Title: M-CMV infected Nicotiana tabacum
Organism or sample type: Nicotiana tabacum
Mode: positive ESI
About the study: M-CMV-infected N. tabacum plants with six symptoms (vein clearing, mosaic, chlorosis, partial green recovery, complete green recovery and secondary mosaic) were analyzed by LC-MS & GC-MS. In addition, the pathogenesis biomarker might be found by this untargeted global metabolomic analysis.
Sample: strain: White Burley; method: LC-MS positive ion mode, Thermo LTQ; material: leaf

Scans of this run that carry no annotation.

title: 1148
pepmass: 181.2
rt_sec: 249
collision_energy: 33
m/z       height
===================
132.0     6
132.9     66
133.9     100
135.0     24
149.0     5
160.9     2
161.9     4
163.1     52
163.9     3

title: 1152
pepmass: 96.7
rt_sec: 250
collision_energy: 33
m/z       height
===================
95.9      75
96.9      100

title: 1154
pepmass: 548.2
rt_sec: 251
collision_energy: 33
m/z       height
===================
385.4     3
414.4     2
530.6     22
531.3     100

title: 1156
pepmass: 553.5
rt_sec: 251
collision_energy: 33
m/z       height
===================
202.1     3
203.1     14
245.1     100
246.1     5
287.3     4
311.1     7
330.4     4
331.3     51
332.3     12
374.2     12
491.4     13
492.5     4
508.3     4
509.4     29
510.4     11
535.4     7
536.5     4

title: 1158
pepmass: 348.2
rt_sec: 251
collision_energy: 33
m/z       height
===================
209.1     8
227.2     2
313.1     11
331.1     100

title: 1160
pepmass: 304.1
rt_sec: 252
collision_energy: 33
m/z       height
===================
199.1     17
285.1     5
285.9     4
286.9     100

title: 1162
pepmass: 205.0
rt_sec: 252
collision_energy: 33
m/z       height
===================
149.0     5
169.1     12
170.1     25
186.0     62
187.0     100
187.9     6

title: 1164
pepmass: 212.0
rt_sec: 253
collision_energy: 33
m/z       height
===================
195.1     100

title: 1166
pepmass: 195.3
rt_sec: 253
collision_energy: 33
m/z       height
===================
133.2     10
134.0     100
134.9     26

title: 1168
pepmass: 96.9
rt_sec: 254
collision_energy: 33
m/z       height
===================
68.9      1
96.9      100

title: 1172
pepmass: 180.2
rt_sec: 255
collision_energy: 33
m/z       height
===================
132.1     17
133.0     75
134.0     100
135.0     19
148.0     3
161.0     6
162.1     8
163.1     58

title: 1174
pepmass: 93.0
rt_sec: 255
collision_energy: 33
m/z       height
===================
60.9      19
74.9      1
93.0      100

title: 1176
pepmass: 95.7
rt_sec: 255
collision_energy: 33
m/z       height
===================
94.9      44
95.9      100

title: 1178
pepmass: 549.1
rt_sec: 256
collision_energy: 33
m/z       height
===================
172.0     8
174.0     28
190.1     66
351.4     15
352.0     100
531.4     3
532.3     10

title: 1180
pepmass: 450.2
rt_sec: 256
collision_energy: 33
m/z       height
===================
433.3     100

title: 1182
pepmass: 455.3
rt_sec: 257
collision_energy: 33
m/z       height
===================
239.1     5
326.7     5
327.3     100
328.3     14
341.3     4
367.4     7
385.4     21
393.4     6
405.0     3
410.7     6
411.4     41
412.3     8
420.4     4
422.5     8
423.5     4
436.2     13
437.4     16
438.3     6

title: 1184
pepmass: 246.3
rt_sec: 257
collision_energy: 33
m/z       height
===================
87.9      14
102.0     11
105.9     15
202.2     5
228.3     100
229.3     21

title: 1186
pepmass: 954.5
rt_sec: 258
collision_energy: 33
m/z       height
===================
611.4     2
627.3     10
628.4     3
639.3     10
669.4     7
759.8     2
760.5     9
761.5     3
791.8     18
792.6     100
793.6     13
831.5     18
922.6     11
923.7     3

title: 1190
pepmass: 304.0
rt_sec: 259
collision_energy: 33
m/z       height
===================
199.1     19
285.2     8
286.1     7
286.9     100

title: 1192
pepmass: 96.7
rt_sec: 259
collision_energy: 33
m/z       height
===================
68.9      1
97.0      100

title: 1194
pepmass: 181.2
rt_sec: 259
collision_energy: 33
m/z       height
===================
131.9     6
132.9     68
134.0     100
135.0     22
149.1     6
160.9     3
162.1     7
163.0     40
164.1     3

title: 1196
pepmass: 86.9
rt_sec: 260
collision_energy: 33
m/z       height
===================
68.9      1
86.9      100

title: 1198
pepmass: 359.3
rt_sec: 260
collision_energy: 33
m/z       height
===================
312.4     10
313.3     100
314.3     11
316.5     6
317.4     24
318.4     4

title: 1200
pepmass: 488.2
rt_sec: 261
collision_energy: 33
m/z       height
===================
149.0     42
166.9     6
223.1     100
434.2     2
434.9     4
453.2     3
470.6     5

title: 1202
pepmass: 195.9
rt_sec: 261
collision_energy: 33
m/z       height
===================
134.1     6
135.1     3
163.0     16
163.9     100
177.1     7
178.1     6
179.1     3
181.9     4

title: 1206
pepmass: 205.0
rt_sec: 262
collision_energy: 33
m/z       height
===================
149.0     7
168.9     12
170.1     32
172.9     3
186.2     72
187.1     100
188.1     4

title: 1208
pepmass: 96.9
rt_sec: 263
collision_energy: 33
m/z       height
===================
68.9      1
96.9      100

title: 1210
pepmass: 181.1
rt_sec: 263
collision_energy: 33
m/z       height
===================
132.2     12
133.1     74
134.1     100
135.0     24
148.9     7
161.1     2
162.1     5
163.0     44
164.2     4

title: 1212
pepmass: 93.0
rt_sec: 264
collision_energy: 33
m/z       height
===================
60.8      28
73.7      1
75.0      1
93.2      100

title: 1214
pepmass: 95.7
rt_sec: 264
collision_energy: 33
m/z       height
===================
95.0      51
96.0      100

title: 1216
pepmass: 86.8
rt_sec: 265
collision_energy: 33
m/z       height
===================
69.0      1
86.9      100

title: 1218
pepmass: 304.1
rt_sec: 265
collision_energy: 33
m/z       height
===================
199.1     20
285.2     5
286.2     12
286.9     100

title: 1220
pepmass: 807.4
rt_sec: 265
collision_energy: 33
m/z       height
===================
492.3     3
522.4     6
613.4     40
645.4     100
652.4     3
684.5     22
775.4     49

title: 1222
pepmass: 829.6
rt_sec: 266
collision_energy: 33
m/z       height
===================
675.4     3
676.4     3
753.5     4
797.5     100
798.5     40

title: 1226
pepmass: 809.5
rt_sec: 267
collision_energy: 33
m/z       height
===================
613.5     22
614.6     11
615.5     2
645.5     20
646.5     9
652.5     3
684.5     6
685.5     3
775.5     100
776.5     48
777.5     10

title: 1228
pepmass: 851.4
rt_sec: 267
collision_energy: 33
m/z       height
===================
669.4     4
775.5     5
776.6     2
819.6     100
820.5     38
829.4     2
831.4     10

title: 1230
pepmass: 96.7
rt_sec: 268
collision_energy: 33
m/z       height
===================
95.9      100
96.8      69

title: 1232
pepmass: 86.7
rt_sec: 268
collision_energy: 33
m/z       height
===================
86.0      71
86.9      100

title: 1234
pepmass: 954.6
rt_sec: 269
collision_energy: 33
m/z       height
===================
627.5     7
639.4     10
669.5     7
760.5     8
792.4     100
793.5     13
831.5     10
922.4     6
923.5     2

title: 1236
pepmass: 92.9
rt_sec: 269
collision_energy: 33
m/z       height
===================
59.9      2
60.9      40
80.8      2
91.0      2
92.8      100

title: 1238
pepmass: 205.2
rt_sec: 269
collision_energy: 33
m/z       height
===================
148.9     7
169.1     9
170.1     26
186.0     38
187.1     100
188.1     5

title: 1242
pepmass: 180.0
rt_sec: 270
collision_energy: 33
m/z       height
===================
123.0     3
132.1     29
133.0     99
134.0     71
135.1     10
146.9     4
147.9     6
150.9     9
152.0     6
161.0     10
162.2     16
163.0     100
180.1     2

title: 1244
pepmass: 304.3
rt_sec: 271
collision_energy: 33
m/z       height
===================
199.1     15
285.3     6
286.9     100

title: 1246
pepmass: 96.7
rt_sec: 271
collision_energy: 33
m/z       height
===================
68.9      1
97.0      100

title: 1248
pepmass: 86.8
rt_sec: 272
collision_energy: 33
m/z       height
===================
69.0      1
86.9      100

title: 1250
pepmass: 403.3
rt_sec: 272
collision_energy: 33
m/z       height
===================
189.4     3
190.1     17
208.3     5
216.1     7
233.1     3
234.1     67
235.2     7
313.3     17
314.3     4
339.3     4
356.8     18
357.4     49
358.5     16
359.3     22
360.4     3
384.5     13
385.4     100
386.4     15

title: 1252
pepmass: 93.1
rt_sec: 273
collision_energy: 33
m/z       height
===================
61.0      55
73.8      1
93.0      100

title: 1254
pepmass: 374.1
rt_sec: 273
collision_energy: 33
m/z       height
===================
235.1     17
253.1     8
339.1     7
357.1     100

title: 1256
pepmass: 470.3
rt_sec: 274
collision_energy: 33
m/z       height
===================
453.4     100

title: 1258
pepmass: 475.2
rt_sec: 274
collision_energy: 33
m/z       height
===================
297.1     27
301.0     18
325.2     17
347.1     69
387.2     15
388.5     24
405.2     49
415.4     16
428.4     19
431.4     80
432.4     29
439.1     31
441.8     25
443.5     14
456.2     38
457.3     100
458.6     35
462.4     17

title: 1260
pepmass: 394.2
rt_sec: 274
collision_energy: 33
m/z       height
===================
191.1     10
209.1     91
377.1     100

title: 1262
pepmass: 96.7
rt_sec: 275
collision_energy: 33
m/z       height
===================
68.9      1
96.9      100

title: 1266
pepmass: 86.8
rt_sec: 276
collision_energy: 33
m/z       height
===================
68.9      1
86.9      100

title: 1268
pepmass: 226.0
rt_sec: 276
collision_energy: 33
m/z       height
===================
209.1     100

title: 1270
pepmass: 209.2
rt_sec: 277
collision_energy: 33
m/z       height
===================
133.1     35
134.0     100
135.1     40
136.0     5

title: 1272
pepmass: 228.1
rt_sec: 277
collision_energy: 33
m/z       height
===================
210.1     100
211.2     4

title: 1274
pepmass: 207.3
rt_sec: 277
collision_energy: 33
m/z       height
===================
132.0     14
132.9     100
134.0     53
135.0     4

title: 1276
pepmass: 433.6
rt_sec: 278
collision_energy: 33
m/z       height
===================
225.2     8
231.1     6
271.4     6
313.5     8
323.2     7
365.1     5
379.5     13
386.3     6
387.2     10
388.2     5
389.2     5
397.3     100
398.3     11
400.1     4
401.3     8
402.2     7
415.3     92
416.4     18

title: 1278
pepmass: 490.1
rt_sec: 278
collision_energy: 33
m/z       height
===================
473.3     100

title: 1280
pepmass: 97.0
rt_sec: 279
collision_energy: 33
m/z       height
===================
54.9      1
69.0      1
97.0      100

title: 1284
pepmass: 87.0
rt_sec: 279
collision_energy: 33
m/z       height
===================
68.9      1
86.8      100

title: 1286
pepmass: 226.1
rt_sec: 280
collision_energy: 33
m/z       height
===================
159.0     5
193.0     2
207.0     3
208.1     11
209.1     100

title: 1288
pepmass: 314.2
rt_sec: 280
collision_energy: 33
m/z       height
===================
133.0     5
133.9     35
134.9     52
192.0     100
193.1     39
194.2     4
282.3     3

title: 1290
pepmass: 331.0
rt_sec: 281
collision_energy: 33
m/z       height
===================
134.9     4
162.8     4
253.1     6
254.2     4
257.3     35
263.1     5
267.2     4
272.1     4
284.3     5
285.3     4
294.3     5
295.3     28
298.2     18
299.2     11
312.5     38
313.4     100
314.3     43
316.2     8

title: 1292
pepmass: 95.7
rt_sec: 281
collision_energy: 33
m/z       height
===================
94.8      33
95.9      100

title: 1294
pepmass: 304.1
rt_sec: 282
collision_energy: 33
m/z       height
===================
111.0     2
199.1     20
285.2     7
286.4     33
287.0     100

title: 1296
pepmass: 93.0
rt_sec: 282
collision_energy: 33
m/z       height
===================
60.1      5
60.8      36
74.9      2
85.8      1
92.9      100

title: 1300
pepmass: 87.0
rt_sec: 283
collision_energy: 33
m/z       height
===================
58.0      1
68.9      2
86.8      100

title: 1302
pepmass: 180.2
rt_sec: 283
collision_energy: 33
m/z       height
===================
123.0     2
132.0     17
133.0     94
134.0     100
135.1     17
148.0     4
151.1     5
151.9     2
161.0     9
162.1     11
163.0     75
180.1     3

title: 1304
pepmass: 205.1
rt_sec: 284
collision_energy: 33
m/z       height
===================
149.0     7
169.1     9
170.1     27
173.1     3
178.2     4
186.1     53
187.1     100
187.9     7

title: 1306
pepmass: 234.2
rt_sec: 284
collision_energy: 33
m/z       height
===================
151.0     3
199.1     3
215.0     3
217.0     100

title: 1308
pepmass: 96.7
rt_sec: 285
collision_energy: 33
m/z       height
===================
68.9      1
96.9      100

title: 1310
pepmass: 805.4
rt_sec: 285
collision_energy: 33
m/z       height
===================
325.2     2
487.3     2
490.4     3
611.4     74
643.4     94
771.5     2
773.3     100

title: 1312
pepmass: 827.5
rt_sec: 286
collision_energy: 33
m/z       height
===================
541.5     5
794.5     5
795.5     100
796.5     36
